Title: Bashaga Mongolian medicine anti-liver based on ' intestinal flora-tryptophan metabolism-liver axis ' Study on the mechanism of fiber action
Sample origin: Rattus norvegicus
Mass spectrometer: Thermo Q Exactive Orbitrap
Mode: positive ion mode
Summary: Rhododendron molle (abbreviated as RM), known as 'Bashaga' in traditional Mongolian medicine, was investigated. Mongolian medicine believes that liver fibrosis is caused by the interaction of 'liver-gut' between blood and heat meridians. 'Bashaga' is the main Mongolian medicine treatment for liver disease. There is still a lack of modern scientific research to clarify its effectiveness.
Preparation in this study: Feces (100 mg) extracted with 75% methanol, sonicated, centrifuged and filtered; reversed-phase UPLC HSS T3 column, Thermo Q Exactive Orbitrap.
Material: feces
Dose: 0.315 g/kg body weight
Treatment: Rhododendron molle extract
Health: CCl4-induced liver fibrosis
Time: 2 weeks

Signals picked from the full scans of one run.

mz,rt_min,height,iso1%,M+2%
216.0866,1.76,3.8e5,-,-
172.0968,1.76,3.8e5,-,-
218.1136,1.76,3.7e5,-,-
250.0930,1.76,3.6e5,-,-
292.1390,1.76,3.6e5,-,-
201.1234,1.76,3.5e5,-,-
196.0718,1.76,3.5e5,-,-
215.1265,1.76,3.4e5,-,-
310.1495,1.76,3.4e5,-,-
145.0608,1.76,3.4e5,-,-
188.1030,1.76,3.4e5,-,-
260.1239,1.76,3.3e5,-,-
366.1393,1.76,3.2e5,-,-
240.1342,1.76,3.1e5,-,-
262.1285,1.76,3.0e5,-,-
284.1240,1.76,3.0e5,-,-
291.1185,1.76,3.0e5,-,-
174.0874,1.76,3.0e5,-,-
244.1656,1.76,2.9e5,-,-
186.1060,1.76,2.9e5,-,-
129.0548,1.76,2.8e5,-,-
242.1134,1.76,2.8e5,-,-
259.1289,1.76,2.7e5,-,-
240.0978,1.76,2.7e5,-,-
182.0812,1.76,2.6e5,-,-
321.1293,1.76,2.5e5,-,-
201.0070,1.76,2.5e5,-,-
112.0761,1.76,2.4e5,-,-
228.0977,1.76,2.4e5,-,-
158.0924,1.76,2.4e5,-,-
100.0762,1.76,2.4e5,-,-
253.1293,1.76,2.3e5,-,-
127.0505,1.76,2.3e5,-,-
306.1287,1.76,2.3e5,-,-
317.1453,1.76,2.2e5,-,-
337.1599,1.76,2.2e5,-,-
275.1237,1.76,2.2e5,-,-
259.0012,1.76,2.2e5,-,-
256.0927,1.76,2.1e5,-,-
231.1703,1.79,1.1e6,-,-
305.0065,1.79,1.1e6,-,-
290.1346,1.79,1.0e6,-,-
280.1389,1.79,8.2e5,-,-
170.0812,1.79,5.7e5,-,-
277.0117,1.79,5.0e5,-,-
288.1440,1.79,3.5e5,-,-
203.1391,1.79,3.5e5,-,-
215.1027,1.79,3.5e5,-,-
276.1441,1.79,3.4e5,-,-
289.1393,1.79,3.2e5,-,-
229.1182,1.79,3.0e5,-,-
170.0924,1.79,3.0e5,-,-
336.1551,1.79,2.9e5,-,-
263.1602,1.79,2.8e5,-,-
276.1553,1.79,2.5e5,-,-
111.0444,1.79,2.5e5,-,-
257.1495,1.79,2.2e5,-,-
152.0819,1.79,2.2e5,-,-
143.0816,1.79,2.2e5,-,-
146.1539,1.83,4.2e5,-,-
213.1233,1.83,2.2e5,-,-
173.9849,1.87,2.1e6,-,-
184.0717,1.87,2.0e6,-,-
127.9796,1.87,1.2e6,-,-
145.9899,1.87,6.3e5,-,-
104.9638,1.87,5.9e5,-,-
144.9975,1.87,2.5e5,-,-
182.0291,1.87,2.5e5,-,-
168.9826,1.87,2.4e5,-,-
141.9527,1.90,4.3e5,-,-
150.9690,1.90,2.3e5,-,-
162.9926,1.98,2.6e5,-,-
172.9772,2.00,1.4e6,-,-
184.9857,2.00,1.3e6,-,-
176.9594,2.00,9.0e5,-,-
100.9321,2.00,8.6e5,-,-
160.9696,2.00,7.9e5,-,-
146.9614,2.00,7.7e5,-,-
116.9722,2.00,7.4e5,-,-
158.9489,2.00,7.1e5,-,-
125.9644,2.00,6.5e5,-,-
144.9823,2.00,5.5e5,-,-
149.9610,2.00,5.3e5,-,-
117.9800,2.00,4.5e5,-,-
142.9912,2.00,3.5e5,-,-
129.9791,2.00,3.2e5,-,-
121.9664,2.00,2.8e5,-,-
160.9643,2.00,2.7e5,-,-
274.9013,2.00,2.6e5,-,-
277.9047,2.00,2.4e5,-,-
147.9520,2.00,2.3e5,-,-
113.9680,2.00,2.2e5,-,-
203.9590,2.00,2.2e5,-,-
145.9545,2.14,1.7e6,-,-
305.8994,2.14,1.1e6,-,-
142.9668,2.14,1.0e6,-,-
140.9959,2.14,9.5e5,-,-
114.9645,2.14,7.6e5,-,-
158.9723,2.14,6.9e5,-,-
141.9636,2.14,6.4e5,-,-
